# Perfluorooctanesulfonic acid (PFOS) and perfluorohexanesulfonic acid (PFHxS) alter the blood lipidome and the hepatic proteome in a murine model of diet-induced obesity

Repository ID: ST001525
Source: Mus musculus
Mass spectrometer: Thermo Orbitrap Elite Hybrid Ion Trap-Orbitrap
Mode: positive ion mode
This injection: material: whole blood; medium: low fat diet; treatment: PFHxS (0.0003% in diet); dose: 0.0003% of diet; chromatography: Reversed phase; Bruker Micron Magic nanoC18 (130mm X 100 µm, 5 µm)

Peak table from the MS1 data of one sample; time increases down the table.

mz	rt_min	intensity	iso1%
620.287	24.90	9.4e2	-
607.210	24.90	9.4e2	-
656.808	24.90	7.9e2	-
478.785	24.94	2.5e3	49
470.272	24.94	2.4e3	45
1001.574	24.94	1.9e3	57
413.077	24.94	1.2e3	-
608.317	24.98	6.1e3	65
481.263	24.98	1.6e3	-
1045.600	24.98	1.4e3	-
616.302	24.98	1.2e3	-
489.777	24.98	1.0e3	-
487.298	24.98	7.9e2	-
492.254	24.98	7.0e2	-
631.278	24.98	6.3e2	-
606.370	25.03	1.3e4	56
611.325	25.03	1.1e4	55
657.339	25.03	1.5e3	58
659.817	25.03	7.6e2	-
629.321	25.07	4.3e3	72
640.313	25.07	2.1e3	-
651.304	25.07	9.1e2	85
654.861	25.07	9.0e2	-
662.295	25.07	8.6e2	-
637.835	25.09	4.3e3	60
646.348	25.09	2.9e3	61
648.826	25.09	2.7e3	64
432.090	25.09	1.0e3	-
458.788	25.09	1.0e3	-
450.275	25.09	9.4e2	-
430.888	25.13	4.9e3	-
432.885	25.13	4.2e3	-
428.891	25.13	3.1e3	-
452.871	25.13	2.0e3	-
454.867	25.13	1.7e3	-
356.073	25.13	1.1e3	-
648.295	25.13	6.7e2	-
640.814	25.15	1.4e3	-
660.318	25.15	7.5e2	-
456.865	25.15	7.2e2	-
